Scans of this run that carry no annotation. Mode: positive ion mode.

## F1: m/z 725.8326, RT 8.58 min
685.438 100
686.440 50
687.443 11
706.150 31
706.484 28
706.819 17
707.154 6
707.482 5
725.832 84

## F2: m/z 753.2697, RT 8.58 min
685.439 16
686.441 10
706.150 36
706.487 41
706.822 22
707.154 12
725.160 6
725.496 20
725.834 24
726.165 16
726.501 9
732.490 6
732.739 11
732.986 7
733.241 8
738.505 12
738.760 16
739.007 15
739.261 9
749.508 8
749.765 9
749.840 19
750.018 9
750.178 18
750.270 7
750.510 23
750.844 10
753.269 100

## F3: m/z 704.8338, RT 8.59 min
117.058 40
175.106 30
186.099 41
351.213 28
380.237 34
389.240 33
409.260 42
438.284 36
447.291 52
467.304 51
467.802 28
496.318 34
496.827 23
505.332 24
525.351 24
551.327 23
563.371 22
607.393 22
621.419 23
663.458 32
679.461 31
686.802 100
687.138 87
687.468 56
701.476 43
701.816 24

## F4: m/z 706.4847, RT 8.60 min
117.057 1
175.106 1
389.242 1
409.258 1
438.281 1
447.287 1
467.304 1
496.326 1
505.334 1
686.804 1
687.136 1
687.474 1
706.484 100

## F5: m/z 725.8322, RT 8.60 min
685.437 86
686.441 42
687.443 10
706.149 32
706.483 28
706.819 18
707.153 8
707.478 3
725.831 100

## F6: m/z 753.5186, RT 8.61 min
685.436 22
686.436 7
706.150 50
706.484 62
706.821 34
707.152 14
707.486 6
724.828 6
725.158 7
725.496 35
725.831 35
726.164 19
726.502 9
726.839 5
732.740 10
732.990 13
733.239 9
738.509 17
738.759 21
739.007 23
739.260 14
739.514 5
749.840 11
750.014 8
750.174 15
750.514 16
750.841 7
753.518 100

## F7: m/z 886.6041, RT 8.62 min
706.154 8
706.485 10
706.813 4
803.557 3
805.788 3
822.884 3
832.896 4
837.325 4
837.566 5
837.901 9
838.255 4
842.059 3
842.311 4
842.564 7
842.821 4
845.326 5
856.917 7
862.579 4
862.924 3
867.582 4
883.263 4
883.612 9
883.862 17
884.121 16
884.367 12
884.611 7
884.877 5
886.604 100

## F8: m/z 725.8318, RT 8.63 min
685.437 63
686.440 33
687.445 7
706.150 30
706.484 29
706.815 16
707.153 8
707.482 4
722.233 4
725.832 100

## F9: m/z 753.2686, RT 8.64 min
685.435 13
686.440 10
706.150 45
706.484 55
706.819 32
707.150 14
707.487 7
724.825 7
725.162 7
725.495 33
725.833 37
726.165 21
726.501 10
726.831 7
732.740 10
732.988 8
738.507 11
738.757 18
739.011 16
739.257 8
749.505 7
749.764 10
749.839 18
750.016 10
750.175 15
750.266 10
750.510 13
753.268 100

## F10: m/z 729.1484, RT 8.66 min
685.437 56
686.440 30
687.442 8
706.149 46
706.484 44
706.818 30
707.153 13
707.486 5
725.497 47
725.831 100
726.167 77
726.502 34
726.834 13
727.168 4

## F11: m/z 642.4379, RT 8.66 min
99.042 1
104.956 1
157.096 3
158.099 1
175.011 1
176.038 1
186.970 1
209.923 1
215.141 1
429.277 1
559.516 15
560.518 5
628.421 1
628.748 1
642.435 100

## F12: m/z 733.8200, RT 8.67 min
706.151 100
706.484 94
706.818 68
707.152 33
707.489 20
707.822 7
730.496 5
730.829 6

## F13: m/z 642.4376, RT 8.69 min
157.095 1
175.009 1
186.969 2
196.970 1
215.146 1
268.985 1
323.144 1
371.231 1
559.518 9
560.516 5
561.523 1
562.938 1
628.081 1
628.421 1
639.415 1
642.437 100

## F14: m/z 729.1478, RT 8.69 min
685.438 50
686.442 26
687.443 6
706.149 39
706.484 42
706.820 26
707.154 13
725.497 55
725.832 100
726.166 81
726.501 37
726.834 14
727.168 5

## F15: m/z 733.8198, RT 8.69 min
706.150 88
706.486 100
706.818 67
707.152 30
707.486 20
707.822 10
730.490 5

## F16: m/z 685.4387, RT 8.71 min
519.260 1
661.453 1
661.791 1
685.438 100

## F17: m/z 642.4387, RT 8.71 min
104.960 2
157.094 4
186.969 1
215.143 2
293.188 1
372.219 1
559.513 9
560.518 4
561.518 2
628.413 2
639.097 1
639.424 1
642.438 100

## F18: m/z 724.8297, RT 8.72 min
685.438 100
686.441 46
687.444 8
706.149 38
706.485 41
706.819 26
707.150 9
721.160 9
721.487 18
721.734 19
721.827 5
721.982 16
722.233 14
722.484 5
724.827 46

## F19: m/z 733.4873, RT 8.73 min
706.151 82
706.485 100
706.819 74
707.155 49
707.487 21
707.824 7
730.490 4
733.491 8

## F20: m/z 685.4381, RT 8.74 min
519.255 1
662.117 1
685.437 100

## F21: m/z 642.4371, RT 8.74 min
104.960 1
157.092 2
176.040 1
235.139 1
268.985 1
323.139 1
429.273 1
559.512 9
560.513 2
628.428 2
638.768 1
639.405 1
639.531 1
642.437 100

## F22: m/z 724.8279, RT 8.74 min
685.437 100
686.440 41
687.447 9
706.148 31
706.484 38
706.817 22
707.151 8
721.160 7
721.488 16
721.733 20
721.982 17
722.234 12
722.482 6
724.825 48

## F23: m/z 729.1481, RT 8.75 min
685.437 32
686.439 17
706.149 23
706.484 24
706.817 14
707.154 7
725.495 50
725.831 100
726.166 76
726.500 36
726.835 15
727.168 4

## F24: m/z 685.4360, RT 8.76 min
519.254 1
661.445 1
661.783 1
662.124 1
685.435 100

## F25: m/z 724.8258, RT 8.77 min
685.435 100
686.440 45
687.441 8
706.148 28
706.482 36
706.817 20
707.148 7
721.160 5
721.483 17
721.733 21
721.981 19
722.231 11
722.483 7
724.823 48

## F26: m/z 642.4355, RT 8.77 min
99.043 1
157.091 3
176.038 3
186.969 2
216.143 2
228.959 2
254.961 2
429.277 2
559.515 15
560.518 4
561.527 2
628.090 1
639.108 3
640.929 2
642.435 100

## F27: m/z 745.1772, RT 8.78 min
685.441 3
706.151 6
706.483 6
706.817 5
715.479 3
716.147 3
721.481 4
721.728 4
721.982 4
724.822 12
725.157 12
725.496 65
725.829 60
726.166 31
726.500 13
726.836 7
741.173 3
741.506 6
743.495 7
745.176 100

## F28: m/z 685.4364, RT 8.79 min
661.453 1
661.784 1
662.117 1
685.435 100

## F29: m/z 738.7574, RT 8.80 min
409.254 3
447.288 3
467.306 3
496.322 3
525.347 3
612.415 4
679.462 3
706.477 5
706.816 5
707.151 4
707.818 4
715.481 4
715.808 6
716.154 6
721.475 3
721.733 7
721.985 7
722.226 6
735.162 16
735.499 18
735.830 12
735.992 11
736.240 19
736.495 18
736.742 11
736.990 7
737.240 4
738.757 100

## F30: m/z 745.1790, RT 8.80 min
117.057 2
706.150 6
706.481 5
706.815 4
721.492 2
721.728 2
721.972 2
724.821 5
725.157 8
725.231 2
725.495 47
725.829 43
726.164 24
726.495 11
726.838 5
732.988 3
741.511 4
741.840 4
743.490 7
745.177 100

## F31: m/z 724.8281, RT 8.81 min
438.281 4
685.435 100
686.440 46
687.441 7
706.148 23
706.483 22
706.815 12
707.155 5
721.481 13
721.731 21
721.981 20
722.231 14
722.482 9
724.824 43

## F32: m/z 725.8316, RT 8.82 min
438.280 1
685.438 23
686.440 12
687.442 3
706.149 6
706.482 5
706.819 3
707.154 2
722.232 2
722.482 1
722.730 1
725.832 100

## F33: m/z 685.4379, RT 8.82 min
186.970 1
519.256 1
661.448 1
661.787 1
662.120 1
685.436 100

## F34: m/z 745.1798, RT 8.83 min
467.303 2
706.479 3
706.815 2
721.489 2
721.734 2
721.983 2
722.227 2
724.825 3
725.159 4
725.496 43
725.830 39
726.166 20
726.502 9
726.837 5
732.741 2
732.990 2
741.505 3
741.842 2
743.498 3
745.179 100

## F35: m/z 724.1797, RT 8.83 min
685.437 100
686.441 39
687.443 7
706.148 12
706.483 11
706.818 6
721.159 6
721.481 17
721.730 24
721.982 23
722.231 17
722.482 10

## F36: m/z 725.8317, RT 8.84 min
409.260 1
438.280 1
447.288 1
467.301 1
496.325 1
685.437 20
686.441 9
687.443 2
706.147 3
706.485 3
706.818 1
707.153 1
722.234 2
722.486 1
725.831 100

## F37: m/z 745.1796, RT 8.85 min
554.367 2
706.479 2
721.484 1
721.740 2
721.978 3
724.825 2
725.163 3
725.496 32
725.830 32
726.168 18
726.501 9
726.835 5
727.169 1
741.502 3
743.497 1
745.180 100

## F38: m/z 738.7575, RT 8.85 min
233.153 3
380.236 3
389.244 3
409.259 4
447.282 3
467.302 4
496.329 4
525.352 3
554.369 4
583.393 4
699.968 3
715.488 3
721.478 7
721.725 5
721.982 6
722.230 5
734.821 3
735.162 21
735.497 24
735.830 15
735.990 9
736.167 9
736.241 19
736.494 22
736.744 15
736.993 11
737.238 5
738.758 100

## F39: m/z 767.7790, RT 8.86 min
685.437 44
686.447 25
706.147 29
706.483 44
706.819 36
707.154 16
725.498 40
725.833 32
726.167 16
744.176 14
744.503 16
744.843 66
745.175 65
745.512 38
745.848 17
747.000 15
747.254 19
747.500 14
753.018 28
753.266 33
753.521 31
753.773 16
764.027 17
764.184 22
764.275 44
764.525 65
764.778 28
767.780 100

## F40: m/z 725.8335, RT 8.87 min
175.106 1
186.100 1
409.260 1
438.284 1
447.287 1
467.304 1
496.326 1
525.347 1
685.437 17
686.441 8
687.445 2
706.150 2
706.488 2
706.818 1
707.153 1
721.986 1
722.235 1
722.488 1
725.833 100

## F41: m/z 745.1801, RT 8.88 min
438.278 2
467.302 1
721.733 2
721.982 2
724.827 3
725.158 2
725.498 30
725.834 29
726.168 16
726.502 8
726.833 4
727.172 1
741.510 4
741.846 1
743.499 1
745.180 100

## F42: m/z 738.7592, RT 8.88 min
117.058 4
186.097 3
409.261 4
447.288 4
467.304 4
496.326 3
496.822 3
554.370 3
583.392 7
670.458 3
715.809 3
721.476 5
721.734 5
721.985 6
722.232 3
734.826 5
735.166 30
735.316 3
735.499 29
735.834 22
735.994 14
736.167 8
736.244 29
736.498 28
736.741 15
736.991 8
737.240 8
738.758 100

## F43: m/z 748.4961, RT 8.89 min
725.499 42
725.832 47
726.166 31
726.502 12
726.834 5
744.846 64
745.181 100
745.515 75
745.849 35
746.183 15
746.517 6

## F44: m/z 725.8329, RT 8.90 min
117.058 1
175.108 1
186.100 1
389.242 1
409.258 1
438.281 1
447.288 1
467.304 1
496.326 1
505.336 1
525.347 1
685.438 15
686.443 8
687.447 2
706.151 1
706.484 1
722.233 1
722.490 1
725.833 100

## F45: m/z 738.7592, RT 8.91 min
115.041 2
157.073 3
389.243 3
438.282 6
447.285 3
467.296 4
496.330 4
525.347 4
641.439 2
699.968 4
721.486 3
721.731 4
721.983 5
722.239 4
725.494 3
734.835 5
735.164 28
735.306 3
735.498 27
735.833 13
735.993 16
736.165 5
736.246 27
736.494 27
736.744 16
736.995 10
737.246 5
738.759 100

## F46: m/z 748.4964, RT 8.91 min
725.498 44
725.833 47
726.167 29
726.502 13
726.837 5
744.845 64
745.181 100
745.515 73
745.850 35
746.185 15
746.520 6

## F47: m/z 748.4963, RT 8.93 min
725.497 41
725.832 43
726.166 26
726.500 14
726.833 5
744.844 65
745.180 100
745.514 76
745.848 38
746.182 14
746.516 5

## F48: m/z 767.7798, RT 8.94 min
685.438 33
686.445 14
725.497 42
725.833 47
726.167 22
726.499 14
744.172 19
744.503 24
744.845 85
745.180 100
745.516 60
745.850 30
747.247 18
747.503 22
753.018 20
753.271 35
753.518 31
753.770 21
754.025 11
764.025 13
764.190 42
764.274 33
764.525 89
764.778 27
764.859 23
765.024 15
765.193 11
767.778 92

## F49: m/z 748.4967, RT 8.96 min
725.498 37
725.833 41
726.168 24
726.501 10
726.838 5
744.845 65
745.180 100
745.515 73
745.850 33
746.184 14
746.518 5

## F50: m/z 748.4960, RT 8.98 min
725.498 34
725.833 37
726.167 24
726.500 12
726.835 4
744.846 62
745.181 100
745.515 72
745.850 36
746.183 14
746.516 5

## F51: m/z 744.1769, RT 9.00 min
725.497 92
725.740 4
725.832 100
726.168 55
726.499 22
726.839 7
740.508 30
740.843 24
741.176 14
741.514 8
744.173 76

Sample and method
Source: Paenibacillus
Instrument: impact HD
Study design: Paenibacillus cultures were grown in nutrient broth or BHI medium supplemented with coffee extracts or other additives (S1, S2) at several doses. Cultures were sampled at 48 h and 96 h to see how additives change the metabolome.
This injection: medium: Nutrient Broth; time: 96 h; material: bacterial culture extract
Data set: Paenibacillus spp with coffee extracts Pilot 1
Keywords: Paenibacillus, Coffee
Accession: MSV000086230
